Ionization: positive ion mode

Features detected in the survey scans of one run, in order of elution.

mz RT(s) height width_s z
385.293 771 2.4e1 6 -
241.886 771 3.1e1 6 -
337.275 771 2.9e1 7 -
112.516 771 2.8e1 26 -
143.956 772 5.0e1 7 -
223.983 772 2.8e1 4 -
165.980 772 2.4e1 4 -
157.082 772 2.0e1 13 -
125.968 772 1.6e1 3 -
143.067 772 1.6e1 8 -
137.965 773 2.6e1 7 -
111.518 774 4.2e1 74 -
100.009 774 2.2e1 24 -
115.960 774 2.9e1 4 -
101.506 775 1.2e1 14 -
101.008 775 1.1e1 12 -
153.964 775 9.1e0 5 -
128.954 776 2.3e1 7 -
125.957 776 9.1e0 6 -
140.996 776 2.9e1 7 -
124.955 776 1.4e1 8 -
138.971 777 1.6e1 3 -
111.980 777 1.1e1 6 -
145.948 778 2.2e1 7 -
337.273 778 2.2e1 5 -
818.525 778 1.1e1 4 -
140.992 779 3.0e1 7 -
241.881 779 2.7e1 5 -
817.505 780 1.8e1 4 -
100.952 780 9.1e0 3 -
100.009 780 2.1e1 13 -
114.014 780 1.3e1 5 -
156.987 780 1.2e1 13 -
571.463 780 9.1e0 5 -
128.948 781 2.1e1 9 -
101.069 781 2.0e1 9 -
243.877 781 2.2e1 2 -
112.959 781 1.0e1 5 -
182.958 782 4.2e1 9 -
286.897 782 1.0e1 5 -
125.967 782 1.7e1 12 -
137.968 782 1.3e1 6 -
139.985 783 6.5e1 12 -
223.987 783 2.4e1 4 -
284.906 783 1.7e1 3 -
117.958 783 9.1e0 6 -
385.291 784 2.0e1 8 -
124.957 784 9.1e0 6 -
313.895 784 9.1e0 5 -
102.504 784 8.1e0 3 -
157.085 785 2.1e1 5 -
429.314 786 1.4e1 4 -
112.517 786 2.5e1 10 -
182.959 787 3.8e1 3 -
137.962 787 2.1e1 7 -
341.264 788 2.4e1 9 -
141.985 789 3.4e1 5 -
223.980 790 2.2e1 6 -
130.961 790 1.2e1 7 -
139.985 791 6.5e1 7 -
154.965 791 2.3e1 6 -
165.985 791 2.0e1 5 -
117.961 791 1.5e1 3 -
157.080 792 1.9e1 8 -
531.381 793 1.0e1 4 -
137.964 794 1.7e1 4 -
873.433 794 1.0e1 3 -
184.984 794 6.0e1 17 -
115.961 794 2.5e1 5 -
297.231 795 1.4e1 6 -
114.011 795 1.3e1 8 -
124.954 795 1.0e1 5 -
111.518 796 5.6e1 25 -
223.986 796 3.2e1 10 -
156.994 797 9.1e0 5 -
256.910 797 1.1e1 4 -
130.964 798 1.1e1 7 -
184.981 798 5.4e1 5 -
140.995 798 4.8e1 21 -
313.914 799 1.2e1 4 -
140.990 800 3.8e1 8 -
100.012 800 1.8e1 15 -
295.882 800 1.0e1 3 -
873.433 800 9.1e0 7 -
143.065 801 1.3e1 3 -
195.988 801 1.1e1 6 -
353.261 801 1.6e1 5 -
337.279 801 1.1e1 3 -
113.014 802 3.5e1 20 -
243.886 802 3.4e1 5 -
154.967 802 3.0e1 5 -
256.906 802 1.0e1 4 -
157.082 802 2.2e1 9 -
125.966 802 1.7e1 8 -
818.516 802 1.6e1 2 -
447.251 803 1.0e1 4 -
115.965 803 3.0e1 20 -
817.501 803 1.7e1 5 -
241.878 804 2.5e1 3 -
101.069 804 2.3e1 15 -
141.957 805 4.0e1 6 -
223.989 805 3.1e1 4 -
158.962 806 3.8e1 7 -
142.993 806 2.2e1 4 -
245.885 806 1.7e1 5 -
818.484 806 9.9e0 3 -
158.959 806 2.5e1 6 -
531.251 806 1.9e1 6 -
141.984 807 3.4e1 3 -
447.245 807 2.5e1 5 -
243.885 808 3.7e1 12 -
505.246 808 2.8e1 11 -
137.960 808 1.6e1 6 -
101.065 808 1.9e1 4 -
337.272 809 1.8e1 8 -
487.345 809 1.3e1 5 -
100.957 809 9.6e0 5 -
114.021 809 8.1e0 4 -
817.501 809 1.4e1 5 -
311.258 810 5.2e1 4 -
163.990 810 8.1e0 5 -
306.875 810 9.1e0 3 -
138.971 812 2.0e1 4 -
128.954 812 1.5e1 6 -
284.904 812 1.7e1 7 -
112.965 813 8.2e0 4 -
186.973 813 3.5e1 18 -
115.963 813 3.0e1 9 -
491.274 813 2.5e1 4 -
101.067 813 1.9e1 2 -
818.501 813 1.3e1 7 -
311.255 814 6.0e1 14 -
256.906 814 9.8e0 7 -
145.956 814 2.9e1 7 -
447.242 814 1.7e1 6 -
124.955 814 9.1e0 3 -
241.883 815 2.9e1 7 -
114.013 815 1.0e1 4 -
156.990 815 1.0e1 3 -
113.963 815 3.0e1 35 -
182.963 816 4.8e1 35 -
111.979 816 1.0e1 4 -
158.959 816 2.7e1 6 -
337.270 816 1.6e1 5 -
154.965 817 2.9e1 7 -
111.966 818 9.1e0 4 -
101.507 818 1.3e1 12 -
178.988 819 1.3e1 7 -
101.010 819 1.0e1 11 -
143.066 819 1.3e1 3 -
243.878 820 3.8e1 6 -
465.250 820 2.1e1 8 -
223.982 821 3.1e1 9 -
113.017 821 2.5e1 5 -
817.482 821 2.0e1 4 -
101.004 821 8.2e0 4 -
142.986 821 2.3e1 13 -
473.248 821 1.3e1 4 -
241.885 822 3.0e1 7 -
286.909 822 1.2e1 4 -
100.010 823 2.2e1 13 -
632.597 823 1.0e1 8 -
140.994 823 4.4e1 26 -
145.951 823 3.2e1 14 -
114.013 823 1.0e1 3 -
447.239 824 1.2e1 4 -
875.420 824 9.1e0 3 -
115.962 825 3.2e1 22 -
245.877 826 2.0e1 5 -
137.964 826 1.4e1 6 -
600.539 826 8.4e0 3 -
552.544 827 9.1e0 4 -
594.566 827 9.1e0 4 -
182.963 827 6.2e1 4 -
156.992 827 1.0e1 7 -
243.881 828 4.5e1 10 -
143.958 828 6.6e1 43 -
817.514 828 1.9e1 5 -
144.980 828 1.8e1 11 -
524.366 828 1.5e1 6 -
250.864 829 8.5e0 3 -
117.955 829 1.2e1 4 -
100.010 830 2.1e1 5 -
142.985 830 2.1e1 8 -
552.536 831 1.5e1 3 -
143.067 832 1.3e1 5 -
100.963 832 9.6e0 4 -
616.566 832 8.1e0 4 -
101.068 832 2.3e1 21 -
245.881 832 2.1e1 6 -
751.492 832 1.6e1 5 -
101.504 832 1.3e1 17 -
510.494 832 1.0e1 3 -
154.961 833 2.2e1 5 -
137.962 833 1.2e1 3 -
546.502 833 9.1e0 5 -
449.347 833 1.0e1 4 -
574.522 833 9.1e0 6 -
817.499 834 2.4e1 7 -
110.016 834 2.2e1 6 -
